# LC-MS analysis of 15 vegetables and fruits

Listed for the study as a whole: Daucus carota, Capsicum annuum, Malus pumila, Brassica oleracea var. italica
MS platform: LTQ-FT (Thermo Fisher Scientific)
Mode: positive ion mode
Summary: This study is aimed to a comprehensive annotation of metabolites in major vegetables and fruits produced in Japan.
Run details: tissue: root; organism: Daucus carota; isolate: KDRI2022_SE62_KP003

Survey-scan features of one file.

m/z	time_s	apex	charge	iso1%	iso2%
557.200	2809	2.6e4	-	-	-
541.228	2809	2.2e4	-	-	-
235.169	2809	1.2e4	-	-	-
253.180	2809	1.2e4	-	-	-
465.212	2809	1.1e4	-	-	-
611.598	2809	7.4e3	-	-	-
199.988	2809	5.8e3	-	-	-
495.089	2812	3.9e4	-	-	-
673.218	2812	2.4e4	-	-	-
481.073	2812	8.9e3	-	-	-
291.097	2812	6.8e3	-	-	-
209.081	2812	5.3e3	-	-	-
543.244	2814	1.9e4	-	-	-
748.641	2814	1.6e4	-	-	-
460.145	2814	1.5e4	-	-	-
843.096	2818	2.0e4	-	-	-
398.199	2818	1.8e4	-	-	-
479.249	2818	1.6e4	-	-	-
967.421	2818	1.3e4	-	-	-
847.066	2818	8.7e3	-	-	-
839.157	2818	8.3e3	-	-	-
357.133	2830	3.4e4	-	-	-
439.157	2830	2.3e4	-	-	-
455.131	2830	2.2e4	-	-	-
434.201	2830	2.2e4	-	-	-
398.108	2830	1.3e4	-	-	-
520.190	2830	1.3e4	-	-	-
902.503	2835	3.9e4	-	-	-
517.134	2845	3.6e4	-	-	-
441.172	2845	1.6e4	-	-	-
445.169	2845	9.7e3	-	-	-
251.185	2845	7.9e3	-	-	-
419.190	2845	6.5e3	-	-	-
452.212	2848	2.6e4	-	-	-
415.175	2848	1.0e4	-	-	-
786.250	2851	2.6e4	-	-	-
613.698	2851	1.2e4	-	-	-
457.169	2851	9.4e3	-	-	-
273.257	2851	4.2e3	-	-	-
198.185	2855	1.9e4	-	-	-
409.089	2855	8.8e3	-	-	-
398.199	2859	1.7e4	-	-	-
325.113	2859	6.0e3	-	-	-
751.766	2866	6.7e3	-	-	-
468.306	2869	3.3e4	-	-	-
549.175	2869	3.0e4	-	-	-
145.049	2869	4.8e3	-	-	-
195.087	2872	4.6e3	-	-	-
411.249	2872	3.6e3	-	-	-
750.203	2875	1.9e4	-	-	-
1122.360	2875	6.4e3	-	-	-
545.259	2878	3.6e4	1	30	-
439.161	2878	1.1e4	-	-	-
455.133	2878	9.3e3	-	-	-
847.067	2878	7.9e3	-	-	-
434.202	2881	1.6e4	1	36	-
439.157	2881	1.3e4	-	-	-
438.232	2881	1.3e4	-	-	-
670.710	2881	7.6e3	-	-	-
471.122	2881	7.4e3	-	-	-
305.268	2881	5.9e3	-	-	-
748.644	2884	1.7e4	-	-	-
436.255	2884	5.6e3	-	-	-
745.534	2884	5.4e3	-	-	-
392.227	2887	5.0e4	1	20	-
593.177	2887	1.8e4	-	-	-
600.279	2887	1.6e4	-	-	-
577.202	2887	1.1e4	-	-	-
380.229	2887	7.1e3	-	-	-
839.156	2887	6.7e3	-	-	-
250.210	2887	4.3e3	-	-	-
479.212	2891	1.5e4	-	-	-
613.783	2891	1.4e4	-	-	-
199.029	2891	9.6e3	-	-	-
496.239	2893	9.9e3	-	-	-
360.150	2893	5.3e3	-	-	-
273.257	2893	4.2e3	-	-	-
464.265	2896	1.1e4	-	-	-
759.290	2896	6.3e3	-	-	-
485.237	2899	4.1e4	1	21	-
467.226	2899	2.1e4	-	-	-
820.305	2899	9.3e3	-	-	-
789.303	2899	7.7e3	-	-	-
520.275	2902	1.9e4	-	-	-
415.178	2905	1.3e4	-	-	-
476.247	2905	1.0e4	-	-	-
279.158	2905	5.7e3	-	-	-
499.192	2913	2.0e4	-	-	-
624.043	2917	3.2e4	1	42	-
843.095	2917	2.3e4	-	-	-
590.148	2917	1.9e4	-	-	-
349.093	2917	7.2e3	-	-	-
567.053	2919	6.0e4	1	29	-
594.082	2919	3.3e4	-	-	-
614.740	2919	2.9e4	-	-	-
222.076	2919	2.9e4	-	-	-
750.203	2919	2.7e4	-	-	-
181.049	2919	2.1e4	-	-	-
1070.174	2919	2.1e4	1	74	-
502.190	2919	1.2e4	-	-	-
163.039	2919	1.2e4	-	-	-
615.793	2919	1.2e4	-	-	-
548.570	2919	1.0e4	-	-	-
846.081	2919	9.3e3	-	-	-
588.136	2922	4.0e4	1	35	-
574.155	2922	2.8e4	-	-	-
325.052	2922	2.3e4	-	-	-
623.036	2922	2.3e4	-	-	-
812.614	2922	1.9e4	-	-	-
747.085	2922	1.9e4	-	-	-
1095.137	2922	1.9e4	1	82	-
576.568	2922	1.6e4	-	-	-
847.062	2922	1.4e4	-	-	-
1111.095	2922	1.3e4	-	-	-
584.103	2922	1.3e4	-	-	-
573.063	2922	1.2e4	-	-	-
736.528	2922	1.2e4	-	-	-
343.266	2922	1.1e4	-	-	-
325.112	2922	4.1e3	-	-	-
542.092	2924	4.9e4	1	28	-
624.229	2924	3.6e4	1	33	-
612.644	2924	2.7e4	-	-	-
461.237	2924	2.5e4	-	-	-
367.065	2924	1.9e4	-	-	-
671.959	2924	1.8e4	-	-	-
820.101	2924	1.7e4	-	-	-
962.235	2924	1.6e4	-	-	-
1080.156	2924	1.5e4	-	-	-
1122.364	2924	1.5e4	-	-	-
967.419	2924	1.4e4	-	-	-
562.953	2924	1.2e4	-	-	-
613.691	2924	1.2e4	-	-	-
1110.112	2924	1.1e4	-	-	-
1073.174	2924	7.5e3	-	-	-
546.219	2924	4.1e3	-	-	-
1079.167	2927	2.9e4	-	-	-
670.712	2927	9.8e3	-	-	-
476.251	2927	4.9e3	-	-	-
959.674	2931	1.0e4	-	-	-
611.607	2931	8.9e3	-	-	-
319.284	2931	8.2e3	-	-	-
513.196	2934	2.2e4	-	-	-
494.218	2934	1.1e4	-	-	-
612.302	2934	3.9e3	-	-	-
345.147	2939	2.9e4	-	-	-
797.229	2939	1.9e4	-	-	-
545.262	2939	8.2e3	-	-	-
392.228	2939	7.1e3	-	-	-
546.263	2939	6.2e3	-	-	-
478.263	2943	8.5e3	-	-	-
250.209	2947	4.6e3	-	-	-
438.178	2951	2.7e4	2	55	-
635.158	2951	1.7e4	-	-	-
457.206	2954	4.3e4	1	22	-
505.133	2962	1.4e4	-	-	-
499.193	2965	2.0e4	-	-	-
843.282	2965	7.6e3	-	-	-
614.040	2965	4.6e3	-	-	-
541.203	2967	3.6e4	-	-	-
750.203	2967	2.4e4	-	-	-
679.295	2967	2.1e4	-	-	-
839.160	2967	7.9e3	-	-	-
199.988	2967	6.6e3	-	-	-
525.230	2971	4.4e4	1	27	-
409.668	2971	3.5e4	-	-	-
557.167	2971	2.0e4	-	-	-
195.065	2971	1.8e4	-	-	-
748.641	2971	1.7e4	-	-	-
411.247	2971	3.6e3	-	-	-
675.751	2975	2.3e4	-	-	-
409.206	2975	6.6e3	-	-	-
437.173	2975	3.8e3	-	-	-
605.185	2980	2.3e4	-	-	-
622.211	2980	1.4e4	-	-	-
319.283	2991	7.4e3	-	-	-
345.147	2994	2.1e4	-	-	-
751.778	2994	9.3e3	-	-	-
670.706	2994	7.8e3	-	-	-
466.263	2997	3.9e4	-	-	-
835.440	2997	1.9e4	-	-	-
727.222	2997	1.1e4	-	-	-
273.257	2997	3.9e3	-	-	-
607.201	3000	1.9e4	-	-	-
777.307	3000	1.3e4	-	-	-
461.202	3000	5.5e3	-	-	-
436.337	3000	4.8e3	-	-	-
906.271	3003	6.1e4	1	54	22
736.536	3003	7.8e3	-	-	-
920.673	3003	5.5e3	-	-	-
499.191	3006	2.1e4	-	-	-
624.227	3006	9.2e3	-	-	-
250.208	3006	4.3e3	-	-	-
407.190	3010	1.1e4	-	-	-
336.309	3010	3.9e3	-	-	-
474.233	3018	2.2e4	-	-	-
349.055	3020	4.6e4	-	-	-
437.171	3025	4.5e4	2	38	-
534.124	3025	4.2e4	1	30	-
193.049	3030	1.5e4	-	-	-
196.016	3030	1.0e4	-	-	-
